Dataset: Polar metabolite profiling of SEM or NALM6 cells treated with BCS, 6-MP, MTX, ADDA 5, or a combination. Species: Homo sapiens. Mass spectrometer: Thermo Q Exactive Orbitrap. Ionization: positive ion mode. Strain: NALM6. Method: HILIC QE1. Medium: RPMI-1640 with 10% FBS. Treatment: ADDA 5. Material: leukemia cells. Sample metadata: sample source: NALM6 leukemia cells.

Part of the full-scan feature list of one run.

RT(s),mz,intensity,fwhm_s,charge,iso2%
644,440.095,1.1e5,11,-,-
644,117.066,7.6e4,24,-,-
644,424.052,5.9e4,11,-,-
644,168.069,5.8e4,47,-,-
644,327.079,5.6e4,11,-,-
644,124.059,5.2e4,19,-,-
644,136.075,4.6e4,21,-,-
644,89.071,4.4e4,26,-,-
644,386.092,4.3e4,13,-,-
644,131.053,3.9e4,29,-,-
646,277.102,5.0e5,11,1,-
646,242.641,4.1e5,10,2,-
646,296.097,3.1e5,6,-,-
646,321.092,2.6e5,8,-,-
646,351.103,2.6e5,15,-,-
646,229.045,1.2e5,13,-,-
646,722.509,1.2e5,21,-,-
646,484.276,9.5e4,18,-,-
646,314.107,8.5e4,29,-,-
646,305.097,7.6e4,15,-,-
646,356.167,7.5e4,23,-,-
646,425.083,7.0e4,18,-,-
646,263.087,6.9e4,11,-,-
646,507.259,6.0e4,44,-,-
646,786.598,5.5e4,13,-,-
646,421.334,4.0e4,46,-,-
648,537.037,3.8e5,19,1,-
648,597.999,2.6e5,16,-,-
648,363.053,7.9e4,31,-,-
648,319.065,7.6e4,54,-,-
648,234.076,6.4e4,31,-,-
648,761.586,5.2e4,16,-,-
648,274.055,4.9e4,11,-,-
648,468.016,4.7e4,15,-,-
648,128.107,3.6e4,13,-,-
649,469.129,8.9e4,15,-,-
649,434.092,7.1e4,26,-,-
651,617.946,1.3e5,11,-,-
651,337.076,4.6e4,41,-,-
651,301.089,3.5e4,13,-,-
652,124.072,8.6e4,13,-,-
654,278.086,4.6e5,7,-,-
654,124.081,4.4e5,7,-,-
654,395.110,1.1e5,15,-,-
654,347.071,9.5e4,23,-,-
654,236.124,6.3e4,23,-,-
654,139.074,6.2e4,13,-,-
654,599.002,5.7e4,20,-,-
654,142.086,4.6e4,39,-,-
654,354.102,4.3e4,20,-,-
654,216.086,4.2e4,72,-,-
657,260.040,3.9e4,8,-,-
659,244.045,1.4e5,15,-,-
659,161.082,7.7e4,24,-,-
659,216.050,6.2e4,41,-,-
659,119.081,5.0e4,13,-,-
659,188.055,4.6e4,31,-,-
659,169.060,4.3e4,20,-,-
661,174.997,3.1e5,16,-,-
661,124.124,2.7e5,18,-,-
661,211.018,1.7e5,20,-,-
661,247.056,1.3e5,15,-,-
661,444.078,8.6e4,11,-,-
661,268.066,6.2e4,32,-,-
661,426.067,6.2e4,18,-,-
661,445.039,5.2e4,18,-,-
661,238.089,3.6e4,36,-,-
662,446.094,2.2e5,16,-,-
662,193.008,9.7e4,18,-,-
662,255.008,9.3e4,26,-,-
662,443.094,9.3e4,15,-,-
662,360.053,8.7e4,16,-,-
662,443.051,7.8e4,11,-,-
662,451.049,5.1e4,13,-,-
662,100.039,4.7e4,11,-,-
662,355.097,4.5e4,10,-,-
662,239.012,4.0e4,57,-,-
662,174.076,4.0e4,21,-,-
662,286.248,4.0e4,39,-,-
662,97.076,3.7e4,20,-,-
664,172.024,1.5e5,70,-,-
664,151.096,5.0e4,41,-,-
664,313.143,4.9e4,37,-,-
664,179.045,4.6e4,11,-,-
664,100.076,4.2e4,42,-,-
664,87.055,3.8e4,23,-,-
665,364.098,2.1e5,13,-,-
665,139.988,1.2e5,16,-,-
665,338.071,1.2e5,20,-,-
665,180.094,8.0e4,10,-,-
665,197.001,7.3e4,28,-,-
665,255.977,6.2e4,13,-,-
665,84.055,5.8e4,33,-,-
665,98.060,5.0e4,29,-,-
665,323.045,4.7e4,11,-,-
665,163.111,4.5e4,21,-,-
665,212.164,4.2e4,67,-,-
665,180.029,3.8e4,28,-,-
667,123.040,4.3e5,20,1,14
667,156.990,3.4e5,13,-,-
667,195.025,2.3e5,13,-,-
667,228.975,1.7e5,15,-,-
667,158.986,1.6e5,13,-,-
667,270.001,1.3e5,13,-,-
667,180.081,1.3e5,21,-,-
667,307.076,1.2e5,13,-,-
667,157.988,1.1e5,13,-,-
667,182.077,9.9e4,24,-,-
667,213.035,8.1e4,16,-,-
667,181.014,7.3e4,20,-,-
667,359.058,7.2e4,50,-,-
667,230.970,6.8e4,13,-,-
667,706.224,6.1e4,15,-,-
667,437.092,5.2e4,67,-,-
667,465.033,5.2e4,10,-,-
667,171.040,4.5e4,13,-,-
667,200.012,4.4e4,18,-,-
667,315.067,4.3e4,15,-,-
667,485.219,4.3e4,33,-,-
667,152.995,4.0e4,11,-,-
669,236.051,7.1e4,13,-,-
669,101.066,5.5e4,28,-,-
669,487.027,4.2e4,20,-,-
669,271.997,4.1e4,15,-,-
669,244.088,3.8e4,52,-,-
670,164.066,5.6e5,23,-,-
670,398.109,1.2e5,18,-,-
670,199.015,1.2e5,13,-,-
670,198.017,8.8e4,21,-,-
670,180.077,8.5e4,8,-,-
670,166.064,8.3e4,20,-,-
670,165.067,5.9e4,18,-,-
670,276.195,5.1e4,21,-,-
670,141.983,5.1e4,10,-,-
670,313.118,4.4e4,38,-,-
670,323.014,3.0e4,11,-,-
672,154.990,5.9e5,21,-,-
672,196.016,2.1e5,16,-,-
672,226.974,1.9e5,13,-,-
672,169.977,1.6e5,18,-,-
672,124.125,1.2e5,23,-,-
672,113.963,1.2e5,13,-,-
672,388.048,6.3e4,16,-,-
672,133.079,6.1e4,42,-,-
672,143.039,5.4e4,33,-,-
672,147.080,4.4e4,41,-,-
672,179.027,4.0e4,10,-,-
672,169.097,4.0e4,72,-,-
672,211.002,3.6e4,11,-,-
672,121.028,3.6e4,21,-,-
672,396.998,3.4e4,10,-,-
672,91.724,3.1e4,18,-,-
674,76.039,2.9e5,20,-,-
674,366.066,2.5e5,18,-,-
674,178.071,2.4e5,54,-,-
674,444.031,1.5e5,13,-,-
674,85.076,1.2e5,13,-,-
674,196.081,6.5e4,31,-,-
674,212.076,6.4e4,23,-,-
674,415.008,4.7e4,29,-,-
674,115.964,4.6e4,20,-,-
674,278.120,3.9e4,20,-,-
674,120.056,3.8e4,33,-,-
674,279.101,3.6e4,21,-,-
675,721.505,2.1e5,18,-,-
675,115.039,1.9e5,21,-,-
675,590.089,9.4e4,11,-,-
675,680.478,6.0e4,33,-,-
675,162.067,5.2e4,54,-,-
675,184.108,4.2e4,44,-,-
675,709.788,3.8e4,7,-,-
675,367.005,3.7e4,28,-,-
675,663.451,3.4e4,18,-,-
675,255.100,3.0e4,15,-,-
677,180.078,9.5e4,24,-,-
677,618.072,8.5e4,13,-,-
677,162.069,8.0e4,13,-,-
677,330.336,4.3e4,52,-,-
677,410.073,3.7e4,11,-,-
677,130.159,3.6e4,13,-,-
677,549.231,3.0e4,16,-,-
678,277.102,5.9e4,18,-,-
678,127.058,5.8e4,13,-,-
678,152.056,5.4e4,13,-,-
678,234.076,5.0e4,62,-,-
678,182.044,4.4e4,20,-,-
678,282.115,3.9e4,26,-,-
678,374.362,3.5e4,20,-,-
680,194.066,7.4e4,26,-,-
680,428.083,7.1e4,36,-,-
680,454.096,5.5e4,11,-,-
680,248.076,3.9e4,13,-,-
680,163.073,3.4e4,26,-,-
680,140.070,2.9e4,33,-,-
682,181.083,6.5e4,51,-,-
682,124.103,4.7e4,20,-,-
682,218.065,4.4e4,15,-,-
682,227.183,4.3e4,28,-,-
683,162.083,6.6e4,31,-,-
683,164.034,4.2e4,34,-,-
